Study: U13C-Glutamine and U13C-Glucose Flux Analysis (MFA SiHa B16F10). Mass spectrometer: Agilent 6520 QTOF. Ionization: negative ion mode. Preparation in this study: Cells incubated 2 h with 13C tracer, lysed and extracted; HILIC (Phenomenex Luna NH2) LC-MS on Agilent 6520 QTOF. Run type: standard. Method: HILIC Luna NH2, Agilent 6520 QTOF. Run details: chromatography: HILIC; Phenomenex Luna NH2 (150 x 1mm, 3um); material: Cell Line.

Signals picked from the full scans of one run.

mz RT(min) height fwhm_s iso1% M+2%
527.985 22.73 9.7e2 21 - -
705.981 22.74 1.4e3 11 - -
727.798 22.74 1.4e3 37 - -
763.905 22.74 9.7e2 19 - -
621.937 22.76 1.0e3 12 - -
272.952 22.76 1.0e3 9 - -
362.901 22.78 2.5e3 62 - -
375.001 22.78 9.6e2 28 - -
726.796 22.81 2.2e3 287 - -
864.742 22.81 1.8e3 353 - -
434.970 22.81 1.6e3 20 - -
176.934 22.81 1.6e3 11 - -
648.827 22.81 1.3e3 23 - -
494.942 22.81 1.0e3 27 - -
443.871 22.83 1.3e3 32 - -
175.958 22.83 1.2e3 35 - -
606.811 22.83 1.1e3 106 - -
907.749 22.83 9.8e2 59 - -
354.956 22.84 1.5e3 64 - -
294.986 22.84 1.2e3 17 - -
374.857 22.84 1.1e3 29 - -
685.789 22.84 1.1e3 140 - -
665.809 22.84 9.8e2 35 - -
254.957 22.84 9.7e2 21 - -
703.800 22.84 9.6e2 86 - -
199.000 22.86 1.3e3 18 - -
624.823 22.88 2.3e3 180 41 -
516.851 22.88 1.5e3 6 - -
318.153 22.88 1.0e3 6 - -
381.908 22.89 2.5e3 202 - -
684.790 22.89 2.3e3 263 - -
484.883 22.93 2.4e3 207 - -
340.903 22.93 1.5e3 35 - -
666.822 22.93 1.1e3 51 - -
288.955 22.93 1.1e3 13 - -
803.776 22.94 1.5e3 278 - -
705.990 22.94 1.3e3 11 - -
350.916 22.94 1.3e3 15 - -
805.775 22.94 1.3e3 126 - -
256.962 22.94 1.3e3 26 - -
863.745 22.96 1.5e3 235 - -
313.988 22.96 1.0e3 52 - -
313.901 22.96 9.9e2 11 - -
265.004 22.98 1.7e3 16 - -
663.786 22.98 1.0e3 107 - -
725.799 22.99 1.9e3 172 - -
175.961 22.99 1.3e3 16 - -
485.880 22.99 9.7e2 61 - -
317.894 23.01 2.2e3 131 - -
444.954 23.01 1.8e3 89 - -
603.818 23.01 1.8e3 211 - -
294.990 23.01 1.3e3 10 - -
318.150 23.01 1.3e3 73 - -
438.964 23.01 1.0e3 36 - -
701.802 23.03 2.2e3 328 - -
598.826 23.03 1.3e3 48 - -
361.906 23.03 1.2e3 32 - -
168.967 23.04 1.4e3 38 - -
288.959 23.04 9.9e2 17 - -
806.773 23.04 9.8e2 90 - -
350.918 23.08 1.3e3 28 - -
437.969 23.08 1.1e3 36 - -
314.881 23.09 2.1e3 12 - -
521.849 23.09 2.0e3 381 - -
561.847 23.09 1.8e3 27 - -
516.837 23.09 1.4e3 5 - -
563.855 23.09 1.1e3 34 - -
208.073 23.11 2.2e3 160 - -
358.883 23.11 1.9e3 140 - -
648.818 23.11 1.5e3 110 - -
522.845 23.11 1.1e3 20 - -
271.094 23.11 1.0e3 11 - -
362.897 23.13 2.0e3 17 - -
355.996 23.13 1.2e3 17 - -
272.939 23.13 1.1e3 6 - -
498.852 23.13 9.7e2 26 - -
192.072 23.14 1.3e3 43 - -
360.940 23.14 1.0e3 11 - -
340.981 23.14 9.5e2 40 - -
296.887 23.16 1.2e3 48 - -
357.999 23.16 1.2e3 18 - -
334.142 23.16 1.0e3 12 - -
254.021 23.16 9.5e2 12 - -
620.828 23.18 1.1e3 31 - -
437.975 23.18 9.7e2 17 - -
291.103 23.19 1.1e3 47 - -
277.120 23.19 1.0e3 12 - -
516.841 23.21 1.3e3 6 - -
443.875 23.21 1.3e3 10 - -
168.972 23.21 1.2e3 9 - -
270.942 23.23 1.2e3 34 - -
460.970 23.23 1.1e3 72 - -
265.002 23.24 1.8e3 38 - -
503.839 23.24 1.2e3 127 - -
362.902 23.26 2.0e3 70 - -
563.849 23.26 9.8e2 8 - -
330.909 23.28 1.0e3 9 - -
742.762 23.29 1.3e3 59 69 -
177.042 23.31 1.9e3 57 - -
595.822 23.31 1.8e3 23 - -
516.849 23.31 1.3e3 9 - -
416.273 23.31 1.1e3 6 - -
641.792 23.31 9.5e2 41 - -
264.955 23.33 2.1e3 12 - -
168.965 23.33 1.1e3 5 - -
866.742 23.33 1.0e3 118 - -
255.236 23.33 9.5e2 38 - -
176.938 23.34 1.8e3 16 - -
191.020 23.34 1.2e3 17 - -
598.820 23.34 1.1e3 16 - -
598.829 23.36 1.3e3 24 - -
475.035 23.36 9.7e2 10 - -
208.072 23.38 2.1e3 87 - -
561.838 23.38 1.7e3 27 - -
762.767 23.38 1.7e3 318 - -
422.865 23.38 1.6e3 167 - -
551.820 23.38 1.0e3 49 - -
324.939 23.39 1.5e3 20 - -
256.961 23.39 1.1e3 27 - -
275.109 23.41 1.9e3 43 - -
193.058 23.43 1.9e3 9 - -
416.269 23.43 1.1e3 10 - -
421.870 23.43 9.9e2 25 - -
358.879 23.44 1.5e3 11 - -
184.987 23.44 9.5e2 19 - -
198.955 23.46 1.4e3 74 - -
546.842 23.46 1.2e3 13 - -
264.009 23.48 2.5e3 33 - -
350.910 23.48 1.1e3 5 - -
708.785 23.48 1.1e3 48 - -
498.848 23.48 1.0e3 9 - -
442.018 23.49 1.7e3 18 - -
542.858 23.49 9.6e2 12 - -
516.835 23.51 1.3e3 14 - -
199.001 23.53 2.1e3 41 - -
168.967 23.53 1.5e3 17 - -
138.937 23.54 2.2e3 151 - -
595.814 23.54 1.8e3 17 - -
478.840 23.54 1.5e3 13 - -
664.785 23.54 1.5e3 117 - -
443.874 23.54 1.5e3 61 - -
358.000 23.54 1.2e3 25 - -
576.824 23.54 1.1e3 75 - -
275.016 23.54 9.7e2 12 - -
417.874 23.54 9.7e2 20 - -
255.237 23.56 9.5e2 6 - -
235.925 23.58 1.0e3 12 - -
537.811 23.59 1.4e3 30 - -
324.949 23.59 1.1e3 5 - -
983.004 23.59 1.0e3 40 - -
195.035 23.63 1.6e3 75 - -
561.843 23.63 1.4e3 8 - -
175.958 23.63 1.3e3 26 - -
438.892 23.63 1.1e3 9 - -
295.891 23.64 1.8e3 57 - -
640.788 23.64 1.7e3 186 - -
605.812 23.64 1.2e3 48 - -
698.783 23.64 1.1e3 32 - -
908.746 23.64 1.0e3 127 - -
374.854 23.66 1.4e3 29 - -
276.974 23.68 1.0e3 10 - -
510.068 23.68 9.8e2 28 - -
176.938 23.69 1.7e3 18 - -
276.931 23.69 1.4e3 14 - -
546.844 23.69 1.2e3 75 - -
404.979 23.69 1.1e3 53 - -
196.995 23.71 1.8e3 9 - -
318.150 23.71 1.1e3 64 - -
138.939 23.73 1.9e3 8 - -
444.948 23.73 1.6e3 18 - -
620.822 23.73 1.1e3 54 - -
362.898 23.74 1.7e3 11 - -
725.798 23.74 1.5e3 75 - -
272.890 23.74 1.4e3 7 - -
805.778 23.74 1.2e3 34 - -
276.934 23.76 1.6e3 7 - -
778.777 23.76 1.5e3 276 - -
509.735 23.76 1.4e3 30 - -
765.101 23.76 1.1e3 14 56 -
191.024 23.76 9.7e2 13 - -
522.847 23.78 1.1e3 36 - -
416.271 23.78 9.6e2 33 - -
318.515 23.79 2.0e3 34 - -
356.001 23.79 1.0e3 18 - -
297.029 23.79 9.9e2 32 - -
551.820 23.79 9.7e2 8 - -
438.964 23.79 9.7e2 39 - -
595.820 23.81 1.9e3 17 - -
459.832 23.81 1.4e3 46 - -
537.811 23.81 1.4e3 15 - -
168.967 23.81 1.3e3 14 - -
735.767 23.81 1.1e3 12 - -
761.769 23.83 2.2e3 271 - -
562.847 23.83 1.9e3 94 52 -
254.957 23.83 1.1e3 28 - -
361.905 23.83 1.0e3 16 - -
581.815 23.84 1.9e3 226 - -
561.840 23.84 1.5e3 8 - -
256.962 23.84 1.3e3 34 - -
350.919 23.84 1.2e3 12 - -
265.004 23.86 1.8e3 19 - -
514.947 23.86 1.6e3 95 - -
294.986 23.86 1.5e3 7 - -
450.941 23.86 1.3e3 16 - -
330.907 23.86 1.1e3 37 - -
516.841 23.88 1.5e3 12 - -
426.027 23.88 1.1e3 19 - -
558.065 23.88 1.1e3 66 - -
357.999 23.88 1.0e3 8 - -
319.890 23.89 2.1e3 234 - -
521.976 23.89 1.1e3 47 - -
276.974 23.89 1.0e3 9 - -
355.996 23.89 1.0e3 5 - -
277.121 23.89 9.7e2 6 - -
432.837 23.91 1.7e3 7 - -
192.072 23.91 1.4e3 47 - -
235.921 23.91 1.1e3 58 - -
314.984 23.91 9.5e2 17 - -
865.741 23.93 1.4e3 318 - -
538.945 23.94 1.4e3 27 - -
296.886 23.94 1.2e3 37 - -
698.786 23.96 1.0e3 15 - -
685.788 23.99 1.2e3 60 66 -
291.101 23.99 1.1e3 21 - -
437.971 24.01 1.2e3 96 - -
882.752 24.01 1.2e3 201 - -
777.776 24.01 1.2e3 55 - -
483.881 24.01 1.1e3 10 - -
357.994 24.01 1.1e3 7 - -
582.813 24.01 1.1e3 81 - -
392.854 24.03 1.6e3 44 - -
350.916 24.03 1.5e3 41 - -
193.057 24.04 2.0e3 70 - -
276.931 24.04 1.7e3 29 - -
674.800 24.04 1.2e3 50 - -
320.888 24.06 1.4e3 195 - -
252.925 24.06 1.4e3 67 - -
787.764 24.06 1.3e3 119 - -
294.989 24.06 1.2e3 5 - -
432.261 24.06 1.0e3 5 - -
358.001 24.06 9.9e2 23 - -
759.771 24.08 2.3e3 375 - -
559.811 24.08 1.6e3 284 - -
492.804 24.08 1.5e3 47 - -
516.832 24.08 1.4e3 18 - -
374.858 24.08 1.2e3 6 - -
659.795 24.08 1.1e3 12 - -
332.889 24.09 1.6e3 77 - -
839.746 24.09 1.0e3 160 - -
417.873 24.11 1.2e3 79 - -
605.816 24.11 9.9e2 76 - -
881.752 24.11 9.7e2 222 - -
354.956 24.13 2.4e3 78 - -
275.109 24.13 2.1e3 75 - -
254.022 24.13 9.9e2 27 - -
313.903 24.14 1.1e3 21 - -
788.759 24.16 1.1e3 67 - -
483.888 24.16 1.0e3 10 - -
133.003 24.16 9.9e2 8 - -
516.837 24.18 1.6e3 16 - -
595.817 24.19 2.1e3 25 - -
400.864 24.19 1.8e3 140 - -
263.103 24.21 1.1e3 11 - -
597.821 24.23 1.5e3 10 - -
252.928 24.26 1.2e3 11 - -
330.905 24.26 1.1e3 13 - -
297.028 24.26 1.1e3 25 - -
330.999 24.28 2.3e3 210 - -
404.978 24.28 1.3e3 23 - -
138.982 24.28 1.0e3 39 - -
438.889 24.29 1.3e3 19 - -
483.882 24.29 1.0e3 11 - -
777.776 24.29 1.0e3 13 - -
313.900 24.31 1.1e3 73 - -
168.968 24.33 1.4e3 11 - -
256.965 24.34 1.2e3 18 - -
291.105 24.34 1.1e3 21 - -
438.966 24.34 9.6e2 22 - -
285.101 24.36 1.9e3 7 - -
294.984 24.36 1.2e3 24 - -
270.940 24.36 1.1e3 15 - -
313.990 24.38 1.2e3 82 - -
276.978 24.38 1.1e3 22 - -
264.009 24.39 2.3e3 128 - -
177.040 24.39 1.7e3 12 - -
698.782 24.39 1.1e3 23 - -
276.881 24.41 2.4e3 118 - -
381.907 24.41 2.1e3 104 - -
674.803 24.41 1.2e3 27 - -
702.802 24.43 1.6e3 193 - -
324.946 24.43 1.3e3 50 - -
318.516 24.43 1.2e3 11 - -
450.938 24.43 1.0e3 5 - -
195.036 24.46 1.5e3 25 - -
176.936 24.46 1.2e3 10 - -
538.947 24.48 1.3e3 75 - -
595.808 24.49 1.9e3 30 - -
355.997 24.51 1.0e3 17 - -
698.780 24.53 9.8e2 5 - -
603.817 24.54 1.2e3 98 - -
551.807 24.54 1.2e3 8 - -
443.878 24.54 1.0e3 6 - -
350.920 24.56 1.3e3 20 - -
450.945 24.56 1.0e3 7 - -
538.809 24.56 9.5e2 44 - -
340.898 24.58 1.8e3 93 - -
272.886 24.58 1.8e3 69 - -
705.988 24.58 1.2e3 12 - -
805.772 24.58 1.0e3 176 - -
198.956 24.58 1.0e3 56 - -
638.033 24.58 1.0e3 4 - -
324.950 24.59 1.0e3 7 - -
276.974 24.59 1.0e3 15 - -
444.954 24.61 1.5e3 46 - -
404.983 24.61 1.1e3 18 - -
698.770 24.61 1.1e3 5 - -
941.720 24.61 1.0e3 80 - -
484.879 24.63 1.1e3 11 - -
314.883 24.64 2.4e3 94 - -
372.966 24.64 2.2e3 123 - -
174.061 24.64 2.2e3 123 - -
705.995 24.66 1.7e3 38 - -
355.858 24.66 1.1e3 65 - -
330.905 24.66 1.1e3 78 - -
983.002 24.66 1.0e3 84 - -
291.107 24.66 1.0e3 22 - -
276.930 24.68 1.7e3 40 - -
374.858 24.68 1.6e3 33 29 -
630.797 24.68 1.2e3 15 - -
443.873 24.68 1.1e3 58 - -
208.074 24.69 2.0e3 36 - -
176.938 24.71 1.3e3 8 - -
235.924 24.71 1.0e3 56 - -
777.775 24.71 9.9e2 75 - -
313.988 24.73 1.3e3 32 - -
297.027 24.73 9.6e2 12 - -
265.003 24.74 1.4e3 12 - -
438.883 24.74 1.2e3 12 - -
785.766 24.74 1.0e3 57 - -
638.031 24.74 1.0e3 88 - -
295.891 24.76 2.2e3 89 - -
362.903 24.76 1.6e3 25 - -
168.967 24.76 1.4e3 8 - -
318.517 24.76 1.4e3 8 - -
324.948 24.76 1.4e3 132 - -
522.846 24.76 1.0e3 24 - -
270.943 24.78 1.1e3 7 - -
630.790 24.79 1.2e3 33 - -
448.989 24.79 1.1e3 71 - -
317.894 24.81 1.8e3 22 - -
595.815 24.86 1.8e3 6 - -
733.773 24.86 1.1e3 128 - -
582.815 24.86 1.0e3 73 - -
191.022 24.88 9.8e2 88 - -
314.883 24.91 1.9e3 19 - -
340.899 24.91 1.7e3 112 - -
294.987 24.91 1.6e3 25 - -
664.783 24.91 1.1e3 30 - -
263.101 24.94 1.1e3 21 - -
313.991 24.96 1.4e3 8 - -
999.912 24.96 1.1e3 6 - -
432.926 24.96 9.6e2 18 - -
146.030 24.98 1.0e3 62 - -
982.995 24.99 1.1e3 10 - -
192.072 25.01 1.4e3 75 - -
296.886 25.01 1.4e3 19 - -
168.965 25.03 1.2e3 14 - -
743.758 25.03 1.0e3 21 - -
614.787 25.03 9.6e2 66 - -
256.879 25.03 9.5e2 14 - -
698.769 25.04 1.1e3 36 - -
444.948 25.04 1.1e3 7 - -
417.878 25.04 1.0e3 8 - -
374.852 25.06 1.7e3 8 - -
313.901 25.06 1.3e3 75 - -
478.840 25.08 2.2e3 198 - -
595.808 25.08 1.8e3 16 - -
362.905 25.08 1.4e3 26 - -
285.098 25.09 2.1e3 62 - -
576.823 25.09 1.2e3 55 - -
538.808 25.09 1.1e3 58 - -
374.857 25.11 1.8e3 32 - -
373.869 25.11 1.6e3 111 - -
444.957 25.11 1.4e3 17 - -
176.939 25.11 1.3e3 16 - -
674.803 25.11 1.2e3 12 - -
276.924 25.13 1.4e3 10 - -
285.096 25.14 2.0e3 9 - -
630.797 25.14 1.1e3 7 - -
725.796 25.16 1.1e3 31 - -
355.995 25.16 1.1e3 14 - -
208.074 25.18 2.0e3 15 - -
382.906 25.18 1.2e3 59 - -
840.746 25.18 9.9e2 50 - -
168.970 25.19 1.7e3 35 - -
437.972 25.19 1.2e3 63 - -
545.850 25.19 9.7e2 33 - -
404.977 25.21 1.4e3 19 - -
313.988 25.21 1.0e3 13 - -
595.801 25.23 2.0e3 6 - -
